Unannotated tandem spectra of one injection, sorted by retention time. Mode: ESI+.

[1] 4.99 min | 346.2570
BEGIN PEAKS
66.0744 6.0
109.1039 6.3
127.0315 6.0
127.1072 7.4
145.0857 6.0
149.0840 7.2
162.0881 10.5
163.1004 6.1
164.1057 100.0
169.1138 6.3
183.1393 6.2
190.0850 16.7
275.1910 6.0
281.1461 6.0
END PEAKS

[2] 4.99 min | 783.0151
BEGIN PEAKS
374.2303 16.9
440.2357 21.1
523.3164 62.5
523.8190 43.0
524.3178 11.7
524.8185 11.9
526.3232 11.3
530.3090 12.3
530.7969 14.8
531.3011 100.0
531.8020 38.7
532.3020 27.5
558.2546 21.2
559.2734 14.5
END PEAKS

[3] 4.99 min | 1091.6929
BEGIN PEAKS
360.1682 14.3
406.1624 40.1
524.3311 11.8
526.3246 100.0
527.3218 20.1
542.2911 43.0
543.2893 22.0
560.3002 37.7
588.2976 94.8
589.2963 40.1
594.3079 21.1
595.3275 17.7
1045.6301 31.4
1046.6307 30.8
END PEAKS

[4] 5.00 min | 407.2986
BEGIN PEAKS
136.0770 62.1
143.1456 56.8
152.0378 55.8
155.0912 47.4
207.0926 53.7
218.1282 52.6
236.0697 50.5
262.1396 54.7
269.1038 52.6
333.2016 50.5
349.7115 48.4
350.6686 47.4
381.2003 54.7
405.7528 100.0
END PEAKS

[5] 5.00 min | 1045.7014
BEGIN PEAKS
526.3235 86.3
527.3287 28.0
528.3303 5.3
531.8101 4.2
538.3262 6.6
542.3013 100.0
543.3026 33.8
544.2993 14.7
548.3066 4.3
END PEAKS

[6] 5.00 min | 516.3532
BEGIN PEAKS
149.0599 20.7
164.1052 65.8
165.1103 14.6
183.1366 15.4
212.1615 10.9
313.6918 10.4
322.2074 15.2
342.7112 15.2
362.2324 30.1
363.7261 10.9
374.2330 10.4
390.2249 100.0
503.3050 44.3
504.3152 12.5
END PEAKS

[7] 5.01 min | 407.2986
BEGIN PEAKS
122.0634 81.5
146.0004 83.3
244.0997 88.9
251.1116 90.7
253.1405 83.3
273.0292 100.0
277.0893 92.6
288.1335 88.9
307.7505 87.0
335.2224 90.7
350.7057 90.7
364.1599 85.2
392.0399 94.4
405.7447 98.1
END PEAKS

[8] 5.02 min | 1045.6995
BEGIN PEAKS
526.3238 73.2
527.3276 26.3
528.3264 5.3
538.3229 6.7
542.2997 100.0
543.3044 32.1
544.3057 12.4
548.3088 5.8
END PEAKS

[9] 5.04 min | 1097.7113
BEGIN PEAKS
374.2209 4.2
406.1618 4.7
523.3145 5.0
526.3253 100.0
527.3262 43.5
527.4302 4.1
528.3307 12.7
544.2949 9.2
561.3011 4.2
589.2930 4.4
594.3129 29.9
595.3094 8.6
596.3151 8.8
653.3738 4.2
END PEAKS

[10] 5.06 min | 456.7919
BEGIN PEAKS
121.0635 100.0
272.1493 68.6
281.1544 67.5
349.7040 48.2
360.1673 43.8
371.7253 56.9
372.2212 58.4
377.7202 78.5
378.2189 50.0
405.7417 41.6
406.2572 51.1
417.7487 40.1
422.2293 46.0
447.7524 55.1
END PEAKS

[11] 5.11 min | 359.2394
BEGIN PEAKS
145.1071 52.5
149.0632 57.4
151.0722 51.5
164.1084 54.5
197.1415 50.5
210.1221 52.5
265.1479 56.4
273.0783 51.5
276.1688 63.4
293.2163 51.5
317.1042 51.5
325.1754 59.4
357.2006 100.0
357.2960 54.5
END PEAKS

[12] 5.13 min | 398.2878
BEGIN PEAKS
90.9726 48.1
150.0099 53.8
166.0885 50.9
169.0928 48.1
171.1123 50.9
201.0506 48.1
264.1345 49.0
271.2134 49.0
319.2201 47.2
323.2109 96.2
353.0275 50.9
360.7428 46.2
361.2283 100.0
379.3174 50.0
END PEAKS

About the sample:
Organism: Cyanobacteria
MS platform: maXis
Study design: A library of chromatographic fractions from cyanobacteria collections was profiled by LC-MS/MS for molecular networking and natural product discovery. Runs are plate-well fractions plus DMSO and solvent blanks; no treatment comparison is designed.
Preparation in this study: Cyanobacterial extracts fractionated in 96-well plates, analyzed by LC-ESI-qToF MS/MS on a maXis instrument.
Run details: method: LC-ESI-qToF MS/MS, maXis
Data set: Cyanobacteria
